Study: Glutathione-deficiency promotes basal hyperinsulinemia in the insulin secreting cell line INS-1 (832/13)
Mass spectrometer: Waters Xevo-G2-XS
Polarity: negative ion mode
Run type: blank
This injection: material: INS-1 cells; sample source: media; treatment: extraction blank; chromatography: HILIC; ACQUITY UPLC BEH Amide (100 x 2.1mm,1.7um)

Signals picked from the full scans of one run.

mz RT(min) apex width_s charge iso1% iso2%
96.959 0.55 1.7e4 3 - - -
669.370 0.55 1.6e4 1 - - -
223.133 0.55 1.6e4 2 - - -
124.990 0.55 1.3e4 2 - - -
701.504 0.55 1.3e4 2 - - -
465.466 0.55 1.3e4 3 - - -
449.257 0.55 1.2e4 3 - - -
134.046 0.55 9.7e3 4 - - -
553.400 0.55 8.5e3 3 - - -
290.121 0.55 8.3e3 2 - - -
787.417 0.55 8.2e3 2 1 64 -
345.280 0.55 7.0e3 2 - - -
392.183 0.55 7.0e3 3 - - -
533.454 0.55 5.9e3 2 - - -
307.260 0.55 5.9e3 2 - - -
157.123 0.55 5.5e3 8 - - -
383.025 0.55 5.4e3 3 - - -
171.101 0.55 4.7e3 2 - - -
346.276 0.55 4.5e3 2 - - -
503.253 0.55 3.2e3 3 - - -
237.090 0.55 4.1e4 4 1 15 -
241.216 0.55 4.0e4 3 - - -
211.096 0.55 3.4e4 3 - - -
366.170 0.55 2.5e4 1 - - -
225.009 0.55 2.0e4 3 - - -
319.226 0.55 1.8e4 2 - - -
125.095 0.55 1.1e4 1 - - -
152.034 0.55 1.0e4 1 - - -
326.317 0.55 7.2e3 3 - - -
407.177 0.55 6.6e3 3 - - -
267.231 0.55 6.4e3 1 - - -
667.529 0.55 6.3e3 2 - - -
581.305 0.55 5.5e3 2 - - -
395.388 0.55 4.7e3 1 - - -
497.240 0.55 4.6e3 4 - - -
447.230 0.55 4.3e3 1 - - -
215.075 0.55 3.5e3 8 - - -
607.319 0.55 3.2e3 6 - - -
154.063 0.56 3.5e4 1 - - -
433.216 0.56 3.1e4 1 - - -
435.243 0.56 2.7e4 2 1 28 28
253.217 0.56 2.2e4 3 - - -
182.058 0.56 1.2e4 1 - - -
368.316 0.56 1.2e4 2 - - -
471.230 0.56 1.1e4 3 1 41 -
139.039 0.56 1.0e4 2 - - -
397.108 0.56 1.0e4 2 - - -
705.413 0.56 7.5e3 2 - - -
314.103 0.56 7.2e3 2 - - -
551.295 0.56 6.9e3 3 1 56 -
238.091 0.56 6.3e3 4 - - -
353.343 0.56 6.1e3 5 - - -
565.516 0.56 5.5e3 2 - - -
160.039 0.56 4.8e3 2 - - -
546.246 0.56 4.6e3 5 - - -
594.164 0.56 4.0e3 3 - - -
151.112 0.56 4.1e4 1 - - -
373.046 0.56 2.8e4 3 - - -
235.077 0.56 2.2e4 4 - - -
457.247 0.56 2.1e4 3 1 35 -
279.231 0.56 1.9e4 2 1 24 -
308.131 0.56 1.2e4 2 - - -
459.316 0.56 9.3e3 2 - - -
684.360 0.56 6.7e3 3 - - -
432.285 0.56 6.2e3 3 - - -
506.255 0.56 6.1e3 3 - - -
448.185 0.56 3.9e3 3 - - -
292.134 0.56 3.6e3 2 - - -
196.025 0.57 2.7e4 2 - - -
495.245 0.57 1.9e4 5 - - -
293.177 0.57 1.9e4 3 - - -
565.310 0.57 1.8e4 2 1 49 18
317.250 0.57 1.7e4 2 - - -
251.201 0.57 1.5e4 2 - - -
439.239 0.57 1.0e4 2 1 33 -
537.488 0.57 7.3e3 2 - - -
489.271 0.57 5.3e3 2 - - -
176.928 0.57 4.3e3 2 - - -
456.228 0.57 3.9e3 4 - - -
315.139 0.57 3.9e3 3 - - -
426.210 0.57 3.7e3 2 - - -
214.188 0.57 3.5e3 3 - - -
467.212 0.57 3.0e4 3 - - -
136.016 0.57 2.7e4 2 - - -
105.016 0.57 1.8e4 2 - - -
771.410 0.57 1.6e4 2 - - -
179.070 0.57 1.5e4 2 - - -
193.086 0.57 1.5e4 3 - - -
331.043 0.57 1.2e4 1 - - -
254.905 0.57 9.7e3 2 - - -
593.163 0.57 8.0e3 3 - - -
153.017 0.57 7.8e3 2 - - -
234.048 0.57 7.5e3 2 - - -
430.148 0.57 7.3e3 2 - - -
291.160 0.57 6.4e3 2 - - -
789.439 0.57 4.9e3 2 - - -
509.453 0.57 4.4e3 2 - - -
433.011 0.57 3.9e3 3 - - -
523.476 0.57 3.5e3 2 - - -
313.149 0.58 4.1e4 2 1 18 -
613.337 0.58 3.0e4 2 1 22 -
154.946 0.58 2.7e4 2 - - -
419.300 0.58 2.1e4 2 - - -
135.043 0.58 1.9e4 2 - - -
493.230 0.58 1.6e4 1 - - -
442.214 0.58 1.6e4 1 - - -
248.973 0.58 1.5e4 3 - - -
381.029 0.58 1.3e4 1 - - -
76.969 0.58 1.2e4 3 - - -
441.216 0.58 1.1e4 2 - - -
423.267 0.58 7.6e3 1 - - -
364.154 0.58 7.4e3 2 - - -
321.243 0.58 7.2e3 3 - - -
429.078 0.58 6.7e3 1 - - -
143.049 0.58 6.6e3 1 - - -
515.210 0.58 6.0e3 1 - - -
119.975 0.58 5.7e3 3 - - -
697.369 0.58 4.1e3 5 - - -
314.874 0.58 3.8e3 2 - - -
447.237 0.58 3.7e3 2 - - -
469.308 0.58 3.9e4 2 1 26 -
199.169 0.58 2.8e4 3 1 12 -
150.001 0.58 1.8e4 1 - - -
177.995 0.58 1.5e4 1 - - -
638.456 0.58 1.4e4 3 1 48 -
232.925 0.58 1.4e4 3 - - -
501.134 0.58 1.2e4 2 1 45 -
353.191 0.58 8.6e3 3 - - -
119.015 0.58 7.2e3 3 - - -
212.223 0.58 5.9e3 2 - - -
685.369 0.58 4.7e3 4 - - -
214.913 0.58 3.7e3 2 - - -
486.230 0.58 3.3e3 2 - - -
499.309 0.59 2.6e4 2 1 31 17
110.975 0.59 2.4e4 2 - - -
369.170 0.59 1.6e4 2 - - -
461.249 0.59 1.6e4 2 1 37 -
271.229 0.59 1.4e4 2 - - -
355.157 0.59 1.4e4 3 1 28 -
305.082 0.59 1.3e4 1 - - -
183.139 0.59 9.6e3 2 - - -
579.289 0.59 8.1e3 2 - - -
182.045 0.59 8.1e3 1 - - -
604.462 0.59 4.9e3 3 - - -
485.301 0.59 4.8e3 2 - - -
857.460 0.60 4.3e4 1 1 38 -
687.339 0.60 2.6e4 2 1 37 17
427.261 0.60 1.2e4 2 - - -
673.325 0.60 1.0e4 3 1 42 25
332.675 0.60 9.8e3 2 - - -
268.048 0.60 9.6e3 1 - - -
701.349 0.60 5.0e3 3 - - -
665.355 0.60 3.6e4 2 1 34 17
218.097 0.60 3.5e4 2 - - -
146.965 0.60 2.1e4 4 - - -
901.484 0.60 1.6e4 2 1 42 -
437.115 0.60 1.4e4 4 - - -
651.344 0.60 1.3e4 3 1 41 -
673.319 0.60 7.8e3 2 1 53 -
318.149 0.60 7.3e3 1 - - -
205.159 0.60 6.0e3 2 - - -
410.158 0.60 5.2e3 4 - - -
339.327 0.61 1.7e4 1 - - -
337.310 0.61 8.6e3 1 - - -
438.107 0.61 6.9e3 4 - - -
401.897 0.61 5.3e3 4 - - -
386.236 0.61 4.8e3 2 - - -
231.945 0.61 4.5e3 2 - - -
702.353 0.61 4.2e3 2 - - -
486.875 0.61 4.0e3 4 - - -
331.264 0.61 3.3e4 2 - - -
468.215 0.61 1.9e4 2 - - -
309.280 0.61 1.6e4 2 - - -
442.125 0.61 1.6e4 1 - - -
442.237 0.61 6.3e3 3 - - -
433.215 0.61 3.2e3 2 - - -
663.402 0.62 4.1e4 1 1 45 -
297.278 0.62 2.4e4 2 - - -
609.485 0.62 1.7e4 2 - - -
341.189 0.62 1.4e4 1 1 19 -
295.263 0.62 1.4e4 2 - - -
407.352 0.62 1.3e4 2 - - -
425.131 0.62 1.1e4 2 - - -
425.363 0.62 1.0e4 9 - - -
307.264 0.62 9.9e3 2 - - -
467.264 0.62 9.7e3 1 - - -
439.376 0.62 8.4e3 3 1 33 -
156.962 0.62 8.3e3 6 - - -
617.549 0.62 7.7e3 2 - - -
649.428 0.62 7.3e3 2 - - -
633.485 0.62 7.2e3 1 - - -
635.497 0.62 7.2e3 2 - - -
539.250 0.62 6.8e3 2 - - -
475.226 0.62 6.6e3 2 - - -
606.492 0.62 5.1e3 3 - - -
945.513 0.62 4.4e3 4 - - -
423.348 0.62 4.3e3 1 - - -
437.360 0.62 4.0e3 3 - - -
428.145 0.62 4.0e3 2 - - -
595.313 0.62 3.8e3 3 - - -
